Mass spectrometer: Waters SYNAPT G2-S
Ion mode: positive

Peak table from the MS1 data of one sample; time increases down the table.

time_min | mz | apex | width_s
6.57 | 287.201 | 4.0e3 | 21
6.57 | 605.256 | 3.5e3 | 17
6.57 | 233.117 | 3.4e3 | 24
6.57 | 173.133 | 2.7e3 | 79
6.57 | 107.086 | 2.5e3 | 66
6.65 | 153.128 | 8.7e3 | 25
6.65 | 448.305 | 7.5e3 | 25
6.65 | 135.118 | 6.2e3 | 16
6.65 | 437.178 | 3.7e3 | 25
6.65 | 591.277 | 3.6e3 | 24
6.65 | 413.266 | 2.9e3 | 98
6.71 | 430.295 | 1.0e4 | 25
6.71 | 549.266 | 7.2e3 | 16
6.71 | 269.193 | 5.3e3 | 12
6.77 | 314.233 | 3.9e5 | 16
6.77 | 356.243 | 9.0e4 | 12
6.77 | 459.220 | 3.5e4 | 24
6.77 | 204.087 | 1.8e4 | 20
6.77 | 466.197 | 1.4e4 | 12
6.77 | 255.159 | 1.1e4 | 12
6.77 | 295.151 | 1.1e4 | 17
6.77 | 451.194 | 8.9e3 | 25
6.77 | 191.106 | 8.1e3 | 16
6.77 | 353.194 | 7.0e3 | 16
6.77 | 535.251 | 6.6e3 | 33
6.77 | 279.159 | 5.6e3 | 16
6.77 | 207.175 | 3.6e3 | 12
6.77 | 483.219 | 3.3e3 | 46
6.77 | 301.216 | 3.2e3 | 41
6.77 | 481.204 | 2.7e3 | 42
6.77 | 231.138 | 2.6e3 | 75
6.77 | 326.233 | 2.5e3 | 16
6.85 | 561.341 | 3.1e4 | 20
6.85 | 357.279 | 1.2e4 | 17
6.85 | 412.285 | 1.1e4 | 29
6.85 | 355.264 | 1.0e4 | 17
6.85 | 391.136 | 7.1e3 | 17
6.85 | 439.194 | 6.0e3 | 29
6.85 | 589.298 | 5.2e3 | 25
6.85 | 373.274 | 4.0e3 | 37
6.85 | 253.196 | 3.5e3 | 20
6.85 | 337.253 | 2.5e3 | 42
6.91 | 358.259 | 7.7e5 | 17
6.91 | 316.249 | 3.2e4 | 12
6.91 | 485.235 | 3.1e4 | 17
6.91 | 229.126 | 2.8e4 | 20
6.91 | 257.157 | 2.7e4 | 25
6.91 | 237.149 | 1.9e4 | 17
6.91 | 521.271 | 1.2e4 | 17
6.91 | 591.314 | 1.0e4 | 20
6.91 | 321.167 | 9.6e3 | 20
6.91 | 369.152 | 7.8e3 | 32
6.91 | 161.133 | 5.0e3 | 20
6.91 | 415.193 | 4.3e3 | 20
6.91 | 251.201 | 3.9e3 | 12
6.91 | 409.221 | 3.5e3 | 17
6.91 | 179.143 | 3.5e3 | 17
6.91 | 183.119 | 2.7e3 | 20
6.99 | 251.128 | 1.0e4 | 17
6.99 | 393.151 | 9.2e3 | 13
6.99 | 261.110 | 7.0e3 | 17
6.99 | 318.210 | 5.1e3 | 25
6.99 | 223.133 | 4.0e3 | 22
6.99 | 303.170 | 3.2e3 | 25
6.99 | 233.191 | 3.1e3 | 12
7.05 | 328.248 | 6.4e4 | 13
7.05 | 441.209 | 4.1e4 | 17
7.05 | 255.211 | 3.0e4 | 17
7.05 | 340.248 | 1.1e4 | 12
7.05 | 479.225 | 9.3e3 | 25
7.05 | 409.149 | 7.9e3 | 20
7.05 | 265.179 | 5.4e3 | 17
7.05 | 189.164 | 4.7e3 | 17
7.05 | 215.180 | 2.8e3 | 25
7.13 | 511.251 | 7.3e3 | 20
7.13 | 353.247 | 4.6e3 | 15
7.13 | 377.230 | 3.7e3 | 29
7.13 | 395.168 | 3.6e3 | 20
7.19 | 414.300 | 1.7e5 | 17
7.19 | 472.303 | 5.7e4 | 24
7.19 | 339.269 | 9.9e3 | 25
7.19 | 384.275 | 5.7e3 | 17
7.19 | 321.258 | 4.4e3 | 33
7.19 | 487.251 | 3.4e3 | 20
7.19 | 631.346 | 3.3e3 | 12
7.25 | 513.267 | 5.4e4 | 15
7.25 | 443.225 | 1.9e4 | 24
7.25 | 535.249 | 4.0e3 | 15
7.25 | 419.242 | 2.9e3 | 44
7.25 | 459.196 | 2.6e3 | 15
7.25 | 467.224 | 2.5e3 | 12
7.33 | 342.264 | 1.7e4 | 17
7.33 | 455.226 | 5.8e3 | 20
7.47 | 416.316 | 3.7e4 | 16
7.47 | 437.215 | 1.2e4 | 16
7.47 | 203.180 | 4.9e3 | 21
7.53 | 515.281 | 6.2e3 | 20
7.53 | 419.204 | 5.9e3 | 20
7.53 | 368.280 | 2.9e3 | 16
7.61 | 493.276 | 5.9e3 | 16
7.61 | 449.251 | 5.2e3 | 25
7.61 | 405.224 | 2.5e3 | 15
7.66 | 209.118 | 2.3e4 | 16
7.66 | 537.302 | 4.7e3 | 16
7.94 | 316.321 | 1.0e4 | 12
7.94 | 115.965 | 2.5e3 | 128
7.99 | 141.984 | 2.8e3 | 119
8.07 | 337.235 | 3.2e3 | 15
8.26 | 100.957 | 3.5e3 | 121
8.32 | 241.178 | 3.6e3 | 20
8.40 | 332.331 | 1.3e4 | 16
8.46 | 139.989 | 5.8e3 | 133
8.65 | 365.136 | 3.8e4 | 15
8.65 | 614.334 | 4.7e3 | 15
8.73 | 395.240 | 4.7e3 | 25
8.79 | 335.125 | 2.5e4 | 23
8.79 | 351.099 | 1.6e4 | 12
8.79 | 551.320 | 9.8e3 | 25
8.79 | 586.331 | 7.1e3 | 17
8.79 | 581.339 | 5.7e3 | 32
8.79 | 579.353 | 4.7e3 | 12
8.79 | 600.672 | 4.5e3 | 17
8.79 | 610.357 | 3.8e3 | 25
8.87 | 301.141 | 3.1e4 | 17
8.87 | 713.406 | 1.3e4 | 21
8.87 | 669.381 | 8.6e3 | 17
8.87 | 639.378 | 7.8e3 | 17
8.87 | 735.421 | 7.4e3 | 20
8.87 | 478.278 | 4.6e3 | 17
8.87 | 757.434 | 3.7e3 | 20
8.93 | 573.342 | 1.9e4 | 17
8.93 | 603.341 | 1.1e4 | 28
8.93 | 625.355 | 9.5e3 | 25
8.93 | 559.317 | 4.9e3 | 20
8.93 | 529.315 | 3.5e3 | 17
8.93 | 636.904 | 3.4e3 | 13
8.93 | 537.303 | 2.5e3 | 28
9.01 | 485.290 | 1.3e4 | 15
9.01 | 816.515 | 6.9e3 | 12
9.01 | 507.301 | 5.6e3 | 17
9.01 | 460.798 | 3.2e3 | 12
9.07 | 727.459 | 4.8e4 | 20
9.07 | 771.485 | 2.3e4 | 17
9.07 | 684.437 | 1.7e4 | 20
9.07 | 639.406 | 1.7e4 | 12
9.07 | 787.459 | 8.4e3 | 17
9.07 | 634.450 | 4.6e3 | 12
9.07 | 228.233 | 3.4e3 | 17
9.12 | 551.354 | 1.7e4 | 15
9.12 | 375.250 | 1.1e4 | 12
9.12 | 331.225 | 5.9e3 | 12
9.12 | 313.214 | 3.9e3 | 15
9.20 | 363.250 | 3.4e3 | 12
9.40 | 297.240 | 5.3e4 | 17
9.40 | 341.266 | 4.8e4 | 17
9.40 | 429.318 | 3.7e4 | 17
9.40 | 374.303 | 3.3e3 | 17
9.40 | 489.319 | 3.0e3 | 25
9.40 | 491.297 | 2.6e3 | 20
9.54 | 359.240 | 5.4e3 | 272
9.60 | 311.256 | 5.3e4 | 15
9.60 | 355.282 | 1.7e4 | 15
9.60 | 170.097 | 7.0e3 | 247
9.60 | 327.230 | 5.3e3 | 15
9.68 | 399.308 | 7.0e3 | 17
9.68 | 443.334 | 4.6e3 | 17
9.68 | 337.235 | 3.2e3 | 25
9.74 | 144.102 | 5.1e3 | 93
9.82 | 325.272 | 1.4e4 | 13
9.82 | 282.222 | 3.2e3 | 25
9.87 | 550.628 | 1.1e4 | 16
9.95 | 413.324 | 6.6e3 | 15
9.95 | 369.297 | 5.5e3 | 20
9.95 | 229.141 | 4.2e3 | 248
10.07 | 166.085 | 2.7e3 | 89
10.28 | 173.079 | 3.8e3 | 248
10.48 | 338.284 | 2.5e3 | 25
10.53 | 413.266 | 1.1e4 | 15
10.53 | 429.240 | 1.1e4 | 15
10.67 | 217.105 | 4.1e3 | 248
10.75 | 610.184 | 1.0e4 | 24
10.75 | 631.113 | 6.6e3 | 24
10.75 | 317.121 | 2.8e3 | 248
10.94 | 457.271 | 2.6e3 | 20
12.66 | 557.094 | 6.3e3 | 12
12.66 | 558.096 | 3.8e3 | 12
13.13 | 124.088 | 2.1e4 | 23
13.21 | 103.956 | 9.2e3 | 24
13.21 | 102.128 | 6.5e3 | 15
13.21 | 144.983 | 4.5e3 | 176
13.21 | 105.955 | 3.9e3 | 24
13.21 | 247.167 | 3.5e3 | 20
13.26 | 387.136 | 3.9e3 | 12
13.26 | 148.088 | 3.1e3 | 20
13.26 | 165.114 | 2.9e3 | 25
13.32 | 230.141 | 3.8e3 | 20
13.32 | 194.118 | 2.8e3 | 15
13.40 | 100.958 | 1.1e5 | 20
13.46 | 230.890 | 4.0e3 | 20
13.46 | 122.965 | 3.0e3 | 12
